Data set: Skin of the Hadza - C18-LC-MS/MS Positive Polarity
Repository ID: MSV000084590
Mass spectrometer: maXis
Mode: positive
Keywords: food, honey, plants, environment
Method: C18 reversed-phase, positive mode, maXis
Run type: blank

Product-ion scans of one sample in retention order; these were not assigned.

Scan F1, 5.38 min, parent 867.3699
83.0189	20
133.0840	24
220.1156	27
259.0620	23
280.1133	20
408.8182	23
426.7793	24
453.1705	100
454.1650	44
455.1607	41
471.5735	29
482.1625	21
524.1729	25
648.0823	23
685.5048	30
694.8646	23
790.8467	29
790.9362	37

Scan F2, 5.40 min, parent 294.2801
80.9451	34
95.0838	47
140.9990	40
147.1196	40
167.0007	31
169.0676	45
178.1252	31
179.0020	34
182.1921	34
204.9363	44
214.8295	31
222.9358	47
223.1496	40
236.1582	39
269.0740	29
289.9209	29
294.2798	85
294.2842	100

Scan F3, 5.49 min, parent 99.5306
81.0686	38
88.0233	64
91.0237	42
97.0069	44
97.0266	100

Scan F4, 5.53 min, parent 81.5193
79.0150	100
79.0810	52
79.1943	41

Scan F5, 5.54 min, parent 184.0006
97.9685	40
99.9682	42
105.0322	80
125.9847	34
131.9736	57
141.9587	34
141.9753	37
143.9626	38
143.9980	73
156.1371	33
159.9680	100
160.9865	34
162.0053	41
166.9050	25
168.0577	39
173.9883	50
180.0267	55
180.9618	29

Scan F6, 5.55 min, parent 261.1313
85.1004	21
113.9811	16
124.0828	19
143.1099	19
143.9937	18
162.0047	18
176.1005	26
184.0965	13
186.1062	15
200.9083	5
206.9127	23
238.1690	17
238.1935	13
239.0166	15
261.1277	100

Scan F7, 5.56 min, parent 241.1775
86.0236	2
110.0712	21
133.0812	16
167.1362	18
169.1522	23
183.1313	21
183.1389	17
191.0010	16
198.2203	23
214.9190	21
217.0549	20
223.2051	11
234.0720	17
241.1759	100

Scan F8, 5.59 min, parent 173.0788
84.9554	17
88.0117	23
114.0918	100
115.9592	13
115.9978	19
123.0196	2
130.9976	17
132.0036	27
150.0148	17
170.0039	33
173.0802	44

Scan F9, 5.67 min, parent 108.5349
87.0074	72
89.9585	76
97.0241	85
99.0122	82
106.0337	100

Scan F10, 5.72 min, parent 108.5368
79.0197	100
86.9450	9
97.9908	69

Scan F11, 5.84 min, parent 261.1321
150.0934	15
163.0953	27
178.9966	27
184.0988	30
193.9532	17
202.1734	18
202.8921	21
203.9981	23
204.0296	15
208.0475	22
218.1409	12
218.7698	10
237.1981	2
240.0020	13
259.2542	16
261.1327	100

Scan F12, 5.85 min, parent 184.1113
84.9577	50
97.9688	21
102.8899	26
105.0326	26
119.9610	31
124.0942	22
126.0018	25
138.0774	22
141.9615	27
142.9653	22
143.9952	24
156.1353	27
159.9704	21
160.9896	25
161.9673	33
162.0136	23
173.0460	26
184.1115	100

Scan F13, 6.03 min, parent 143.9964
83.0172	43
88.9379	29
90.0155	50
125.9907	60
131.9626	53
143.9989	100

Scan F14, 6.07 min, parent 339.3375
90.9783	28
99.1156	24
156.9489	18
159.1961	15
164.1636	17
165.1662	32
169.1453	17
199.1881	33
213.1980	24
224.8936	23
276.9682	18
293.1324	22
300.1555	19
303.1182	18
323.3126	23
337.0983	18
337.3174	19
339.3384	100

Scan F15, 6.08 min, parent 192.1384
87.9283	5
91.0542	56
99.0523	31
108.9586	47
113.9667	42
118.0762	55
119.0496	100
133.9733	46
137.0585	41
146.9751	58
149.1354	41
149.9669	42
152.0804	60
164.1254	65
167.9605	71
168.9488	26
169.9736	49
192.1419	79

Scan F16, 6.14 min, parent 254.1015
89.0487	19
123.1131	25
140.9757	10
152.9326	28
153.9522	3
165.1767	38
172.0984	100
184.9833	21
203.9900	36
220.0838	23
226.0731	23
237.0853	34
237.1894	32
239.1510	35
240.2120	23
252.1714	36
254.0995	84

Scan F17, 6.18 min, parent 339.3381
105.0716	24
111.1131	30
164.9391	31
199.1828	23
225.0519	24
227.0996	23
235.1058	25
249.1214	30
255.2401	27
267.8042	25
300.1874	24
300.8901	22
311.1954	30
317.1757	24
325.4005	25
336.7557	22
337.1133	30
339.3386	100

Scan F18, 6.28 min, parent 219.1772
97.9907	21
131.0896	30
136.0851	32
162.0057	24
162.1424	29
171.9810	7
176.0989	16
177.0023	23
189.0372	21
197.1090	21
201.0278	22
203.1476	37
211.1046	32
213.9829	37
219.1759	100

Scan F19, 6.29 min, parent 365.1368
111.1153	35
143.1179	37
160.0932	29
172.1000	46
212.0735	27
241.0972	36
252.2631	29
254.0958	33
280.0942	31
282.2712	34
297.0229	34
297.9075	31
309.6786	43
351.3288	30
358.0875	36
363.2414	32
363.3286	36
365.1367	100

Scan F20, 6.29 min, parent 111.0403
79.0161	42
88.0253	100
97.0072	41
97.0287	60
99.0148	34
100.0125	61
100.0344	43
107.0125	46
109.0439	18
109.1041	13

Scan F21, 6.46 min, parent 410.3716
204.0413	26
224.0838	25
250.0168	28
272.0901	23
298.9312	29
301.1466	41
309.1753	31
335.3237	37
338.3484	23
348.3356	30
349.3345	24
350.2715	26
362.1739	23
366.3402	31
367.0446	23
367.3608	24
376.3164	43
410.3777	100

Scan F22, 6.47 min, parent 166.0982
84.9569	10
93.0726	34
109.1041	21
115.0007	28
124.0863	69
125.0777	37
126.0847	26
143.9945	20
149.0215	24
152.9744	18
162.0032	16
166.0963	100

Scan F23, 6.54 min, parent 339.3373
142.9464	25
163.1081	20
177.1740	33
178.9888	27
185.0101	17
198.1149	32
224.0803	33
225.0844	23
230.0149	30
239.1498	34
252.0606	31
283.1700	25
322.3159	35
323.2089	32
324.1726	32
337.1097	26
337.3283	36
339.3351	100

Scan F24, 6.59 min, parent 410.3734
82.0274	100
135.0108	25
195.1179	33
252.2373	28
261.2525	34
266.1145	27
269.1393	26
320.3343	28
325.8807	25
327.1848	27
328.0377	32
371.1727	35
374.3010	25
376.3166	44
388.2724	27
393.3307	29
408.2561	42
410.3768	61

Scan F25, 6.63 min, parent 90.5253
79.0143	100
88.0256	32
88.0739	10
89.0018	34
89.0187	38

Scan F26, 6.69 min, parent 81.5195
79.0157	100
79.3112	8

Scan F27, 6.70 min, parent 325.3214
141.1617	22
148.9821	27
149.1340	20
177.1570	30
205.0014	17
210.1199	26
212.0741	19
214.0605	22
220.9568	30
233.0699	19
263.1417	19
265.2519	21
266.9449	18
274.9495	22
310.3215	26
323.2260	23
323.2524	20
325.3217	100

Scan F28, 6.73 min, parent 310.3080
107.9664	37
117.0497	54
127.0840	33
149.0233	27
152.1486	40
192.0001	41
198.2234	29
199.0529	37
199.1005	24
224.1332	63
230.1348	37
240.8091	23
264.0324	10
264.1165	10
268.2978	46
280.0197	36
288.1018	37
310.3093	100

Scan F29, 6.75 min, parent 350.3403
109.1117	20
128.1416	17
135.1188	26
139.0364	17
154.0696	25
204.9468	21
210.1107	24
216.9172	18
230.1313	23
234.2363	17
242.1433	27
252.9123	18
293.2025	20
304.2670	21
321.3299	28
333.1694	23
333.3182	26
350.3409	100

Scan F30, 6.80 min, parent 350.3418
135.0013	20
168.0297	16
187.1468	15
223.2057	23
224.2019	13
266.2827	15
273.1032	16
291.2626	14
293.1930	25
304.2574	40
304.2816	12
305.1284	22
306.1225	15
307.1321	12
317.1958	18
321.3140	22
348.1744	15
350.3424	100
